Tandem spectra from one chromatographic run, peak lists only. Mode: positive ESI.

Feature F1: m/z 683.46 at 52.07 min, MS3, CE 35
#Peak m/z	RelativeIntensity
315.179	7
326.412	7
342.365	6
343.351	2
413.905	2
441.248	4
454.269	3
455.482	19
456.182	17
472.198	7
473.831	17
474.535	12
487.386	15
517.360	4
525.591	5
527.331	3
538.332	4
539.511	13
552.429	15
553.239	27
555.698	13
567.254	2
568.403	13
577.910	4
583.459	15
584.291	31
586.470	3
621.314	7
622.443	2
638.275	3
639.295	12
655.456	100
665.593	16
666.563	39

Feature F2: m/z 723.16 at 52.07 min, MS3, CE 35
#Peak m/z	RelativeIntensity
228.015	3
326.256	2
405.237	4
440.674	3
517.198	5
531.091	10
534.789	4
580.893	22
582.248	4
583.374	4
618.044	3
621.111	4
622.620	2
630.326	100
631.185	4
652.837	3
679.146	4

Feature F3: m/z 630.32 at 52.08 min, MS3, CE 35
#Peak m/z	RelativeIntensity
200.069	4
228.021	5
308.249	3
382.242	5
395.015	2
397.297	4
417.890	4
467.549	13
496.397	16
502.746	2
508.026	7
509.085	3
516.328	10
516.956	23
519.392	2
522.634	4
523.376	2
531.236	4
535.288	15
564.821	4
566.999	4
573.732	5
580.896	100
581.904	10
606.609	2
612.823	11
616.511	6
620.583	2
621.510	53

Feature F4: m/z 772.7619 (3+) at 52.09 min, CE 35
#Peak m/z	RelativeIntensity
454.765	3
475.221	8
529.300	5
580.885	12
583.406	10
621.486	3
630.326	70
631.026	3
689.953	3
713.682	3
723.001	100
723.908	3
724.651	3
809.563	7
908.634	31
921.482	14
970.496	5
1032.527	5
1034.580	4
1057.592	40
1058.512	3
1061.551	3
1084.101	28
1160.657	8
1259.631	50
1260.571	3
1868.652	3
1932.022	12
1937.169	5
1939.155	10
1951.935	5
1963.923	5
1964.703	5
1972.240	4
1987.800	4
1992.202	5

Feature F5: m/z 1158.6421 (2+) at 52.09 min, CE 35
#Peak m/z	RelativeIntensity
682.627	10
683.572	6
684.444	3
908.535	3
1007.537	6
1008.644	10
1009.712	8
1057.672	77
1061.136	2
1075.158	5
1084.029	8
1142.634	3
1143.669	4
1241.727	10
1242.789	3
1255.716	3
1259.038	4
1259.774	100
1451.513	3
1552.661	3
1713.844	3
1781.917	3
1841.961	14
1897.170	2
1928.979	2
1938.112	2
1947.444	3
1974.547	4
1985.270	7
1986.378	2
1996.089	2
1997.367	6

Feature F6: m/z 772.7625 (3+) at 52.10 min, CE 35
#Peak m/z	RelativeIntensity
580.772	3
630.433	6
722.940	8
745.307	3
908.654	7
1057.736	5
1259.792	5
1828.135	3
1864.168	3
1868.680	6
1870.044	3
1881.593	5
1882.644	8
1893.856	3
1902.258	4
1904.303	9
1910.231	11
1915.281	4
1938.666	6
1946.488	4
1947.561	5
1960.068	15
1964.064	21
1966.353	7
1970.894	9
1973.704	42
1974.534	2
1978.668	13
1981.255	8
1984.016	22
1986.255	17
1993.448	7
1994.552	7
1995.537	100
1997.546	6
1999.734	15

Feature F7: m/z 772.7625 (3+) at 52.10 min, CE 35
#Peak m/z	RelativeIntensity
454.919	4
475.254	12
529.370	6
580.922	19
583.394	11
621.377	3
630.438	94
631.923	3
690.168	2
723.148	100
724.682	3
809.586	8
857.671	3
908.521	31
909.579	6
921.621	21
922.991	2
1032.599	6
1034.720	2
1039.667	3
1045.391	3
1057.626	48
1058.653	14
1084.254	32
1156.604	2
1160.656	9
1259.673	44
1260.713	13
1852.179	3
1917.798	5
1947.270	4
1968.096	3
1969.598	21
1972.835	4
1976.922	2
1982.068	3

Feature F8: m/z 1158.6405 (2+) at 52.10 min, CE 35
#Peak m/z	RelativeIntensity
456.264	6
555.397	6
567.284	6
583.364	15
584.389	13
585.383	6
654.348	14
655.448	13
665.354	7
682.474	56
683.486	77
684.490	23
908.808	5
909.643	8
910.542	6
961.423	15
962.548	4
980.654	5
989.480	4
1007.467	25
1008.573	100
1009.689	59
1058.463	13
1059.615	13
1139.648	12
1924.442	7
1947.270	22
1951.778	14
1968.614	11
1974.207	4
1977.268	12
1984.309	6
1986.357	4
1987.244	25
1990.991	72
1994.833	4

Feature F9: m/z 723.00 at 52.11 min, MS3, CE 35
#Peak m/z	RelativeIntensity
226.974	4
325.670	8
425.371	8
453.175	10
516.685	8
531.595	19
535.332	8
537.706	10
580.892	12
583.455	12
626.514	10
630.209	100
634.243	9
652.569	3
654.307	5
679.000	3
705.502	4

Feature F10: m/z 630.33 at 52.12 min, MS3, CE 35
#Peak m/z	RelativeIntensity
212.143	3
308.148	4
325.140	5
330.995	5
391.562	5
397.325	6
467.439	10
496.461	17
507.879	9
516.847	15
519.536	3
531.596	3
535.421	13
566.794	3
572.021	4
576.407	4
580.833	100
581.948	5
582.604	3
594.146	5
612.806	9
616.603	8
621.977	13

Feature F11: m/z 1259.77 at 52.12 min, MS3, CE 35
#Peak m/z	RelativeIntensity
398.433	3
409.438	10
448.531	8
511.550	5
523.589	8
585.207	4
638.642	10
693.550	11
751.589	5
795.402	3
834.546	18
875.867	4
912.384	7
915.785	14
917.149	4
933.746	9
934.638	9
947.876	6
979.673	7
1028.555	11
1031.804	8
1032.560	22
1046.953	6
1109.881	6
1130.630	3
1144.926	5
1146.356	6
1173.659	5
1180.775	6
1207.759	4
1215.846	16
1223.571	10
1224.571	27
1231.537	4
1241.762	100
1242.887	79

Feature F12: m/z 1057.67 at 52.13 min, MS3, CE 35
#Peak m/z	RelativeIntensity
342.217	7
358.281	3
427.715	2
452.189	4
453.266	10
455.351	4
457.467	7
472.333	3
475.200	8
486.311	10
565.261	7
566.427	14
580.189	4
583.445	100
585.101	13
603.320	2
635.358	3
637.390	3
650.417	2
667.133	3
682.517	16
712.428	6
746.427	3
809.492	25
863.555	2
880.634	30
890.506	7
908.557	78
926.440	4
960.623	5
963.911	5
1021.616	3
1039.519	4
1040.578	14

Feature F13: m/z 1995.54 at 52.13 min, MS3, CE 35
#Peak m/z	RelativeIntensity
1065.176	3
1854.996	3
1873.569	4
1901.817	18
1915.036	3
1922.046	40
1924.759	3
1925.509	10
1929.719	10
1936.500	8
1940.501	7
1941.178	26
1942.636	59
1943.565	13
1947.084	9
1947.764	33
1948.386	15
1951.626	2
1952.934	4
1955.824	3
1957.690	100
1960.274	17
1961.070	6
1962.827	5
1963.580	5
1966.774	3
1971.978	5
1972.717	2
1973.759	13
1979.154	5
1980.463	70
1982.811	12
1988.588	40
1989.539	2
1990.522	20
1993.664	27

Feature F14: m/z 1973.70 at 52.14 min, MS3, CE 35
#Peak m/z	RelativeIntensity
814.749	4
1760.412	6
1775.782	7
1819.035	8
1843.718	30
1851.367	7
1857.174	9
1858.581	76
1863.587	11
1872.862	6
1882.227	6
1892.881	19
1897.983	7
1903.534	15
1905.323	20
1911.976	5
1913.540	7
1919.894	4
1921.741	51
1923.565	7
1931.292	9
1932.330	11
1934.119	9
1936.340	10
1945.883	21
1953.341	4
1954.230	7
1956.608	21
1960.352	41
1961.267	15
1963.348	5
1965.596	15
1967.207	98
1968.219	100
1969.785	11
1971.526	10

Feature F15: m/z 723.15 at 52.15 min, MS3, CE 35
#Peak m/z	RelativeIntensity
326.253	17
440.158	4
445.443	4
454.472	2
458.277	3
504.175	8
568.484	4
580.738	40
583.332	11
616.420	6
630.426	100
631.314	2
632.491	2
682.460	4
707.606	8

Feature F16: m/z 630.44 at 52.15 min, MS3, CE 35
#Peak m/z	RelativeIntensity
200.134	3
397.500	3
413.124	2
467.354	8
470.410	2
472.979	3
496.506	7
507.118	3
508.302	4
516.731	8
531.276	17
535.320	25
566.951	11
572.143	8
573.853	2
580.801	100
581.684	6
582.620	4
594.502	4
605.246	7
606.216	3
607.427	3
608.808	4
612.727	11
616.468	15
621.480	29
622.551	4

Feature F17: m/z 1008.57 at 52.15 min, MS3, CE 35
#Peak m/z	RelativeIntensity
425.571	7
427.379	6
437.181	5
441.134	25
443.343	4
455.445	11
456.252	15
474.315	5
538.437	6
539.366	21
553.690	5
555.011	20
584.439	58
621.771	5
622.712	18
632.359	8
649.455	5
682.428	20
683.543	19
698.583	8
765.290	7
766.706	11
782.805	8
793.018	9
810.570	73
875.315	8
880.967	11
890.412	4
891.594	16
892.639	8
909.520	90
911.419	19
972.665	5
980.551	100
990.518	12
991.767	43

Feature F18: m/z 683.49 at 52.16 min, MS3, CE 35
#Peak m/z	RelativeIntensity
245.202	7
455.577	10
456.393	12
474.156	2
487.333	3
499.280	3
525.315	9
552.546	13
553.327	14
555.201	3
567.423	3
568.343	2
572.386	4
583.405	20
584.441	5
622.594	3
639.603	11
648.605	11
655.622	100
656.710	10
665.381	12
666.508	37

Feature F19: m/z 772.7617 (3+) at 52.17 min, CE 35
#Peak m/z	RelativeIntensity
744.661	4
1732.604	4
1771.322	4
1787.769	5
1817.122	8
1841.178	10
1889.989	4
1897.272	18
1899.352	6
1906.992	4
1912.936	37
1930.480	7
1946.052	14
1947.932	18
1949.090	33
1956.424	17
1960.237	7
1963.818	43
1965.052	10
1966.844	5
1967.760	10
1969.557	4
1970.611	5
1972.165	10
1974.592	100
1976.187	8
1977.916	3
1979.146	9
1981.458	7
1983.260	26
1984.132	11
1984.927	4
1985.890	77
1986.673	96
1989.527	23
1991.873	12

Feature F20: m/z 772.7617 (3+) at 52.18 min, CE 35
#Peak m/z	RelativeIntensity
326.276	3
454.801	3
475.263	10
476.371	3
529.254	4
580.830	15
581.631	2
583.399	12
630.448	81
679.033	4
717.379	2
723.135	100
724.114	7
725.458	2
809.464	8
857.735	3
908.543	25
909.544	6
921.531	14
922.156	4
970.679	2
1032.553	6
1034.677	5
1039.685	3
1057.581	41
1058.678	9
1061.511	3
1084.204	22
1160.582	8
1259.658	41
1260.735	10
1954.273	4
1982.252	2
1987.204	7
1988.985	12
1995.373	11

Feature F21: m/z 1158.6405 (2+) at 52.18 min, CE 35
#Peak m/z	RelativeIntensity
455.346	7
475.552	5
583.476	11
584.441	5
604.295	6
654.609	8
655.463	10
665.532	6
682.423	47
683.448	91
684.529	19
908.713	8
909.407	10
910.537	8
961.614	8
962.660	7
991.745	5
1007.440	24
1008.538	100
1009.567	45
1058.552	15
1059.692	10
1140.505	6
1837.101	6
1903.765	12
1919.404	7
1925.208	5
1929.264	17
1940.517	17
1967.581	6
1969.602	16
1975.468	18
1985.316	9
1994.594	7
1995.245	63
1997.040	10

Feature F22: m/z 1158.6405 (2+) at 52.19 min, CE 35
#Peak m/z	RelativeIntensity
475.214	4
682.511	7
683.493	6
684.587	4
908.472	3
1007.718	8
1008.771	5
1009.581	10
1057.598	89
1058.532	22
1061.563	4
1084.007	7
1084.670	9
1140.965	4
1142.972	4
1143.748	5
1241.816	14
1242.760	8
1255.559	5
1259.078	7
1259.683	100
1260.777	35
1451.816	3
1713.979	4
1841.756	6
1842.682	5
1915.840	4
1928.021	4
1946.824	4
1952.476	3
1960.361	16
1967.037	3
1977.771	9
1984.575	7
1987.437	13
1994.924	3

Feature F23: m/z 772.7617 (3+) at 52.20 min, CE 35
#Peak m/z	RelativeIntensity
475.286	6
580.765	9
583.380	8
630.510	63
723.210	100
723.898	6
725.536	3
809.519	5
810.546	2
857.711	3
908.531	16
909.583	8
921.792	17
1032.625	3
1034.673	6
1039.506	2
1057.603	29
1058.590	14
1061.589	2
1083.943	11
1084.630	25
1156.581	3
1160.737	3
1161.664	2
1259.698	23
1260.726	16
1881.355	2
1897.911	4
1954.786	11
1962.652	3
1964.528	3
1970.729	2
1974.919	8
1993.868	3

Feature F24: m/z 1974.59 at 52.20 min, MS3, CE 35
#Peak m/z	RelativeIntensity
1761.517	15
1809.697	15
1850.920	25
1854.935	42
1859.661	62
1869.567	19
1881.828	45
1882.646	11
1889.580	18
1892.010	14
1895.396	71
1896.297	74
1916.592	15
1931.031	19
1935.067	23
1938.178	18
1941.962	24
1942.783	30
1944.292	20
1944.918	26
1945.996	15
1947.093	20
1948.284	13
1949.502	22
1952.796	29
1953.733	19
1955.983	26
1957.310	83
1959.706	32
1961.439	21
1962.194	43
1963.523	17
1965.725	18
1966.560	39
1968.272	100
1970.692	48

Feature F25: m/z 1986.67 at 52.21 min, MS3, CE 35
#Peak m/z	RelativeIntensity
1820.105	15
1849.064	5
1883.495	16
1890.671	21
1892.291	28
1898.968	39
1899.980	8
1902.112	14
1904.468	4
1911.611	25
1912.886	7
1915.069	10
1920.428	3
1925.042	12
1926.713	16
1929.549	9
1932.081	16
1934.744	18
1936.006	41
1943.563	39
1945.550	10
1948.274	23
1952.354	37
1953.443	26
1970.338	5
1971.494	4
1973.155	13
1975.053	3
1976.142	100
1977.068	15
1978.656	4
1979.711	8
1980.723	21
1981.750	41
1983.408	81
1984.252	93

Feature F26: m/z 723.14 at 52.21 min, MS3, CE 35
#Peak m/z	RelativeIntensity
355.525	2
405.157	3
440.802	6
454.667	5
504.447	3
580.907	20
583.561	13
584.816	2
604.389	4
621.414	2
630.384	100
682.481	3
690.204	16
706.424	2

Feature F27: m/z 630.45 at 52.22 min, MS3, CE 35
#Peak m/z	RelativeIntensity
228.160	4
426.474	3
461.422	3
467.192	4
496.275	5
503.139	5
515.787	5
516.827	8
527.454	2
531.320	5
535.230	2
537.641	2
566.191	5
571.965	5
580.815	100
581.881	7
583.904	6
621.484	18

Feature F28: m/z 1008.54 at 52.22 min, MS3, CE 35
#Peak m/z	RelativeIntensity
428.687	29
438.594	23
451.133	19
522.555	34
536.634	15
539.279	21
554.611	31
565.546	12
582.843	30
584.051	100
584.692	53
593.468	15
598.457	44
650.470	12
666.469	45
667.483	14
683.826	38
700.073	58
764.341	59
792.649	40
808.459	25
809.713	24
810.693	61
891.526	46
909.003	46
909.630	56
980.877	62
989.416	11
990.459	74
991.722	11
996.862	12

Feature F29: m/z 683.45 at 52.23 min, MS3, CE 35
#Peak m/z	RelativeIntensity
315.295	25
342.207	6
428.438	4
452.315	6
453.108	8
456.366	41
468.558	6
474.432	4
487.558	11
525.398	4
527.364	5
539.431	11
553.262	39
554.592	8
555.408	5
567.451	10
583.292	19
584.270	31
592.250	13
638.367	30
639.456	18
655.374	100
665.503	31
666.589	25

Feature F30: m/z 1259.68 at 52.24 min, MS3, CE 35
#Peak m/z	RelativeIntensity
409.058	4
496.360	3
576.379	4
602.687	9
620.315	7
638.668	3
705.662	5
709.697	5
715.600	4
716.245	4
817.143	3
850.470	4
865.867	3
872.165	4
899.841	3
935.568	3
952.775	5
988.607	8
1014.711	5
1028.703	4
1032.778	17
1061.417	5
1063.908	3
1112.548	4
1130.621	4
1144.626	4
1146.276	13
1160.838	4
1197.856	5
1198.495	5
1215.253	5
1215.923	3
1224.743	26
1231.852	10
1241.747	100
1242.750	54

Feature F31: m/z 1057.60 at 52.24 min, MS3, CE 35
#Peak m/z	RelativeIntensity
306.062	9
311.045	7
342.361	6
360.306	3
419.156	3
425.274	22
427.215	6
452.998	16
455.467	20
472.158	7
473.440	3
538.477	10
549.521	10
555.197	3
565.759	19
566.508	6
567.275	16
568.376	14
583.400	97
585.406	14
603.742	6
661.680	5
696.582	5
714.246	8
716.817	6
763.119	11
774.395	7
790.734	15
797.781	3
809.550	30
880.382	8
891.031	10
908.550	100
960.468	14
1039.385	11
1040.647	9

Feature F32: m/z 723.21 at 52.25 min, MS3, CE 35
#Peak m/z	RelativeIntensity
227.416	4
298.263	4
455.190	15
456.558	3
566.593	5
580.923	8
583.411	20
591.469	4
621.462	8
622.230	7
630.367	100
631.500	6
680.800	5
682.481	7
690.104	23
705.395	4

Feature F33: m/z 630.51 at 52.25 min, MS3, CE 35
#Peak m/z	RelativeIntensity
228.136	3
308.446	10
327.151	3
397.519	2
426.290	3
465.520	7
467.362	9
494.941	12
496.442	17
497.462	5
508.374	2
516.868	15
519.640	6
523.625	5
535.510	15
538.460	4
542.317	3
557.901	4
564.691	2
574.669	3
580.801	100
581.483	15
605.823	3
606.499	3
607.473	4
608.106	5
612.788	11
621.598	22
622.233	10

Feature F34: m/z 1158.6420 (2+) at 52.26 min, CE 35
#Peak m/z	RelativeIntensity
583.479	6
682.476	15
683.437	11
684.483	9
908.492	6
1008.617	13
1009.656	23
1057.640	100
1058.675	51
1061.598	6
1143.283	9
1241.734	13
1242.681	8
1255.837	7
1259.623	96
1260.794	69
1714.373	6
1842.036	6
1842.968	16
1865.024	16
1876.265	8
1914.681	7
1927.333	6
1944.519	15
1945.712	7
1950.415	12
1952.152	12
1957.811	18
1958.809	9
1975.878	22
1983.586	11
1985.378	15
1987.701	12
1993.956	6
1995.761	18
1997.333	7

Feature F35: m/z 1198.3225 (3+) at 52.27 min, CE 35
#Peak m/z	RelativeIntensity
827.366	2
1074.344	3
1172.725	4
1334.551	3
1375.397	4
1383.979	9
1665.894	2
1675.293	3
1734.533	2
1808.276	3
1812.455	2
1817.343	3
1859.415	3
1867.797	2
1878.256	6
1887.639	4
1901.710	62
1907.469	6
1909.578	3
1928.892	22
1939.025	2
1951.453	4
1955.330	39
1961.775	6
1963.952	26
1964.735	6
1966.739	4
1969.944	100
1971.509	24
1974.662	8
1982.268	3
1987.150	3
1988.846	24
1990.579	7
1991.992	8
1993.307	6

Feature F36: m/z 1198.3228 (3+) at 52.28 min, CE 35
#Peak m/z	RelativeIntensity
1124.127	10
1176.579	17
1840.312	95
1866.318	18
1870.170	87
1887.546	25
1899.888	14
1909.394	50
1916.711	13
1922.627	9
1932.249	11
1933.638	35
1935.833	21
1945.463	15
1955.270	15
1956.206	13
1957.626	14
1960.508	31
1962.191	11
1965.966	21
1968.212	100
1969.063	15
1971.552	66
1977.771	12
1979.134	12
1980.793	17
1984.294	82
1988.109	40
1990.414	15
1991.197	28
1993.461	49
1994.086	33
1995.210	15
1997.499	41
1998.920	22
1999.909	14

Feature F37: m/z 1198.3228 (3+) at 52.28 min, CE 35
#Peak m/z	RelativeIntensity
1375.414	8
1384.188	16
1452.437	5
1675.737	8
1834.776	13
1859.276	6
1876.344	9
1887.275	4
1901.292	5
1907.913	34
1915.617	11
1919.703	6
1926.388	5
1938.410	12
1939.260	100
1941.478	10
1944.631	5
1945.825	30
1952.340	49
1956.713	38
1957.807	12
1962.826	28
1965.629	8
1968.715	7
1970.930	12
1975.204	21
1976.014	10
1981.679	9
1983.213	36
1984.257	7
1986.924	13
1988.189	51
1989.603	25
1994.484	33
1996.527	6
1998.863	8

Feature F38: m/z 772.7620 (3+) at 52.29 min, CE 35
#Peak m/z	RelativeIntensity
454.944	3
475.294	6
581.106	9
583.439	7
630.552	53
690.307	2
723.294	100
724.521	3
809.536	4
810.599	2
908.551	14
909.559	7
921.676	13
970.957	2
1032.639	3
1045.230	2
1057.622	25
1058.573	10
1084.288	28
1085.134	3
1160.623	4
1161.677	3
1259.624	23
1260.711	12
1865.780	5
1893.869	11
1944.525	3
1946.835	3
1949.015	4
1958.035	5
1964.395	3
1976.949	8
1983.626	8
1987.679	5
1999.568	5

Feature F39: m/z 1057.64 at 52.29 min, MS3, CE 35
#Peak m/z	RelativeIntensity
307.788	3
342.207	4
358.230	4
409.158	5
425.224	6
427.321	6
453.196	7
455.293	16
468.627	3
472.413	12
475.104	7
520.972	3
522.510	12
549.914	4
555.417	4
565.336	5
566.379	4
583.368	100
605.164	3
654.638	6
662.491	3
697.501	4
763.743	7
791.539	8
795.395	3
809.587	26
811.576	7
863.212	4
873.258	8
880.687	29
890.712	10
891.494	5
908.438	63
909.484	4
960.639	9
1039.916	9

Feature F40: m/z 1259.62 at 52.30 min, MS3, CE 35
#Peak m/z	RelativeIntensity
508.074	6
554.263	25
620.731	5
638.447	13
816.658	10
834.426	22
838.701	8
902.396	15
905.672	5
915.495	24
919.683	10
933.845	15
952.352	16
970.836	18
996.698	38
998.551	12
1004.342	19
1032.778	42
1044.763	12
1046.653	8
1060.484	5
1063.443	10
1108.410	9
1131.032	30
1146.027	10
1158.706	12
1160.643	13
1162.051	6
1214.823	16
1215.815	54
1223.465	5
1224.452	15
1226.093	35
1231.798	14
1241.851	100
1242.852	100

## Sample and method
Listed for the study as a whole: food metagenome, blank sample
Instrument: LTQ-FT (Thermo Fisher Scientific)
Run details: food: Yogurt; organism: food metagenome
Project: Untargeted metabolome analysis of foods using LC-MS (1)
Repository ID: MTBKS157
